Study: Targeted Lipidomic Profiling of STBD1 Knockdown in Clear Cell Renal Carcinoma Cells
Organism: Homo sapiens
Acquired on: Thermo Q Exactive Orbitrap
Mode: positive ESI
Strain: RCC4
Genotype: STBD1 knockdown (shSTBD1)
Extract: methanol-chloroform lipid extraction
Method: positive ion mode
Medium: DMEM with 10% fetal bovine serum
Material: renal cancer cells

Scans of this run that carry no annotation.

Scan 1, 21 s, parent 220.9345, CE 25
DOMINANT, 70-100%: 90.9773
TRACE, 0-10%: 104.9765

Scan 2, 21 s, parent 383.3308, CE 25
DOMINANT, 70-100%: 383.3311
TRACE, 0-10%: 340.0751 310.0077 161.1359

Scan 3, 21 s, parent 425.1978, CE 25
DOMINANT, 70-100%: 220.9350 88.1129
MAJOR, 30-70%: 90.9773 166.8402
MINOR, 10-30%: 102.1283 172.9174 119.9872 182.2122 175.1092

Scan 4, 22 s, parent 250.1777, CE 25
DOMINANT, 70-100%: 250.1785
MINOR, 10-30%: 164.9306
TRACE, 0-10%: 227.1084

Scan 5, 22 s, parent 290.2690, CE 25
DOMINANT, 70-100%: 290.2683
MINOR, 10-30%: 242.2471 90.9774
TRACE, 0-10%: 163.9738 84.0343

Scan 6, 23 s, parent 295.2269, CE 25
DOMINANT, 70-100%: 266.8935 295.2256
MAJOR, 30-70%: 277.2151 229.0863

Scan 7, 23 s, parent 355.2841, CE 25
DOMINANT, 70-100%: 355.2827
MAJOR, 30-70%: 95.0863
MINOR, 10-30%: 137.1327 271.1509 210.8410

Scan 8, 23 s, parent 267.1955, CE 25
DOMINANT, 70-100%: 267.1945
MAJOR, 30-70%: 76.0337

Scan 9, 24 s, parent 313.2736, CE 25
DOMINANT, 70-100%: 313.2751 97.4799

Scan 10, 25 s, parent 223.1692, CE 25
DOMINANT, 70-100%: 223.1686 164.9306
MAJOR, 30-70%: 135.0808 121.1014 88.9360

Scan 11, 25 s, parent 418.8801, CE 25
DOMINANT, 70-100%: 90.9773
MAJOR, 30-70%: 369.0150 360.6689 209.1468 116.0445 314.7945

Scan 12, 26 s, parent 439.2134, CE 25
DOMINANT, 70-100%: 102.1283
MAJOR, 30-70%: 88.1128
TRACE, 0-10%: 95.9612 76.0554

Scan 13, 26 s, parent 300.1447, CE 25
DOMINANT, 70-100%: 300.1450
TRACE, 0-10%: 97.4813 93.4194 82.2092 221.1330 91.6751 139.9881

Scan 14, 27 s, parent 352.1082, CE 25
DOMINANT, 70-100%: 102.1283
MINOR, 10-30%: 97.4836
TRACE, 0-10%: 178.6586 103.0956 97.4777

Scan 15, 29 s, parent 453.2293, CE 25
DOMINANT, 70-100%: 102.1283
TRACE, 0-10%: 184.0186 422.2579

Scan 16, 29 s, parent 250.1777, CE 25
DOMINANT, 70-100%: 250.1785
TRACE, 0-10%: 232.0959 92.8839

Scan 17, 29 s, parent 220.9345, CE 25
DOMINANT, 70-100%: 90.9773
TRACE, 0-10%: 97.4801 97.4854 193.7528 195.6932 79.5245

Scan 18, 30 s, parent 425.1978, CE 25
DOMINANT, 70-100%: 88.1127 220.9351
MAJOR, 30-70%: 288.9213 401.2816 90.9771 301.7692
MINOR, 10-30%: 102.1287

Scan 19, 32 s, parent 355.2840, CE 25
DOMINANT, 70-100%: 355.2799
MAJOR, 30-70%: 96.9711 145.8991
MINOR, 10-30%: 332.9162

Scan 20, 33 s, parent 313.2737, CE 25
DOMINANT, 70-100%: 244.8714 95.0867 109.1018
MAJOR, 30-70%: 313.2697 140.1117 149.8556

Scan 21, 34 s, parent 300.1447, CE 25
DOMINANT, 70-100%: 300.1448
MINOR, 10-30%: 97.4794
TRACE, 0-10%: 97.4851 289.4368 119.9353 98.2371

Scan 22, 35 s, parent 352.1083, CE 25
DOMINANT, 70-100%: 102.1283
TRACE, 0-10%: 97.4820 78.6274

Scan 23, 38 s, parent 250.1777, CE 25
DOMINANT, 70-100%: 250.1780
MINOR, 10-30%: 241.9876
TRACE, 0-10%: 103.9581 132.9221 163.8273

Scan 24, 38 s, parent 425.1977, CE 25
DOMINANT, 70-100%: 88.1126 220.9342
MAJOR, 30-70%: 90.9773 401.0963 101.8641

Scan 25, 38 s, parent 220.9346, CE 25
DOMINANT, 70-100%: 90.9773
TRACE, 0-10%: 97.4832 217.5101 213.6823 213.6619 150.4333 79.4666

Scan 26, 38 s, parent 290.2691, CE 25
DOMINANT, 70-100%: 290.2681
TRACE, 0-10%: 242.2470 90.9773

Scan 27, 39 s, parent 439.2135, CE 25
DOMINANT, 70-100%: 102.1282
MAJOR, 30-70%: 88.1128
MINOR, 10-30%: 97.4797 97.4856
TRACE, 0-10%: 153.6299 236.5293 313.2163 79.5884 78.6137

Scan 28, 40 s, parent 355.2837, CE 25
DOMINANT, 70-100%: 355.2831
MAJOR, 30-70%: 97.4845 97.4789 83.3805
MINOR, 10-30%: 240.6579 313.6409 251.6609 142.5941 76.6802 308.8055

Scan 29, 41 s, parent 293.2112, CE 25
DOMINANT, 70-100%: 293.2090 138.1007 95.0495 196.9071

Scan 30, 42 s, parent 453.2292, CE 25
DOMINANT, 70-100%: 102.1283
TRACE, 0-10%: 316.8702

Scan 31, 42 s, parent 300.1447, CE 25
DOMINANT, 70-100%: 300.1438
TRACE, 0-10%: 257.7541 163.2120 137.8589

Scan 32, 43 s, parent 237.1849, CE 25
DOMINANT, 70-100%: 196.9658 237.1840 80.9484
MAJOR, 30-70%: 95.0857 97.0651 121.1019 81.0703

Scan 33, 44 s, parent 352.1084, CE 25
DOMINANT, 70-100%: 102.1281
MINOR, 10-30%: 126.1888 277.5299 93.7236 293.5154 97.4797 202.9850 106.4248
TRACE, 0-10%: 77.4817

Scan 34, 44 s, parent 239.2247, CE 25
DOMINANT, 70-100%: 102.1283 131.1182
MINOR, 10-30%: 88.0764
TRACE, 0-10%: 89.0603

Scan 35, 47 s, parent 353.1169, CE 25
DOMINANT, 70-100%: 293.2033
MAJOR, 30-70%: 250.1973
MINOR, 10-30%: 292.1986 80.9487
TRACE, 0-10%: 174.0586 160.0427 90.9771 227.0490 227.2357 154.1853

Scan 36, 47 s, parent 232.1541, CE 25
DOMINANT, 70-100%: 85.0291 232.1537

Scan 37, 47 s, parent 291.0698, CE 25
DOMINANT, 70-100%: 159.0279
MINOR, 10-30%: 291.0701

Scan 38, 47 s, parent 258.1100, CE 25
DOMINANT, 70-100%: 104.1075
MINOR, 10-30%: 258.1104
TRACE, 0-10%: 184.0735 125.0002 86.0972

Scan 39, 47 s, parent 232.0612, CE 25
DOMINANT, 70-100%: 85.0291

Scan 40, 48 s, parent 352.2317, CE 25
DOMINANT, 70-100%: 352.2318
MAJOR, 30-70%: 292.1997
MINOR, 10-30%: 249.1938
TRACE, 0-10%: 226.0450 80.9486 90.9772 176.0658

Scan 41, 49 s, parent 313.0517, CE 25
DOMINANT, 70-100%: 181.0098
MAJOR, 30-70%: 313.0518
TRACE, 0-10%: 177.0696 176.0655 160.0349

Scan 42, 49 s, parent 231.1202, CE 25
DOMINANT, 70-100%: 231.1205
TRACE, 0-10%: 171.0630 86.0971 132.1023

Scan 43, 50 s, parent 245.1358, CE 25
DOMINANT, 70-100%: 245.1361
TRACE, 0-10%: 86.0971

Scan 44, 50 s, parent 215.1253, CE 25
DOMINANT, 70-100%: 215.1256
TRACE, 0-10%: 215.0915 215.1693 215.1598

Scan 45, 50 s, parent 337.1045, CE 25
DOMINANT, 70-100%: 337.1041
TRACE, 0-10%: 247.1495 148.1202

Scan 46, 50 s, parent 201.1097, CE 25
DOMINANT, 70-100%: 201.1099
TRACE, 0-10%: 88.0764 102.0919 103.0952 81.0706

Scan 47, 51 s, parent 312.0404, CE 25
DOMINANT, 70-100%: 176.0659

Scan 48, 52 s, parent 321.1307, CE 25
DOMINANT, 70-100%: 321.1310
TRACE, 0-10%: 143.1410 242.2629 80.9326 87.0448 147.0087

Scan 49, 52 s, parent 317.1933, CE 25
DOMINANT, 70-100%: 317.1938
TRACE, 0-10%: 191.0404 302.0262

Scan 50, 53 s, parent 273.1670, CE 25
DOMINANT, 70-100%: 273.1672
TRACE, 0-10%: 273.2617 273.0892 273.1037 273.2292

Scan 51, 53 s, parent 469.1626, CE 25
DOMINANT, 70-100%: 469.1623
TRACE, 0-10%: 77.8968 149.8367

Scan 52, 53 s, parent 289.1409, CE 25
DOMINANT, 70-100%: 289.1393
TRACE, 0-10%: 97.4797 97.4855 228.7646 174.3877

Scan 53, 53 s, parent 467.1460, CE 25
DOMINANT, 70-100%: 467.1471
TRACE, 0-10%: 161.1869 245.8813 170.9207 228.1644 195.8985

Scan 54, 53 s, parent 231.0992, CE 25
DOMINANT, 70-100%: 231.0997
MINOR, 10-30%: 86.0972 111.0800 77.0232 190.2322 155.9342

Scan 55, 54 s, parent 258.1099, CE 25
DOMINANT, 70-100%: 104.1075
MINOR, 10-30%: 258.1110
TRACE, 0-10%: 184.0733 125.0000

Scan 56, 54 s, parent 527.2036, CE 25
DOMINANT, 70-100%: 527.2049
TRACE, 0-10%: 113.1078 252.1109 297.2909 342.2477

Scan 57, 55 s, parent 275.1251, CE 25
DOMINANT, 70-100%: 275.1252
TRACE, 0-10%: 122.9248 267.1447

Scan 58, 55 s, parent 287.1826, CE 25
DOMINANT, 70-100%: 287.1829
TRACE, 0-10%: 192.1039 191.1052 259.7418 84.9100

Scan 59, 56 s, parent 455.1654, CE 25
DOMINANT, 70-100%: 455.1687
TRACE, 0-10%: 97.4810

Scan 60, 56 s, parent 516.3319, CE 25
DOMINANT, 70-100%: 102.1283
MINOR, 10-30%: 119.0859
TRACE, 0-10%: 85.1019
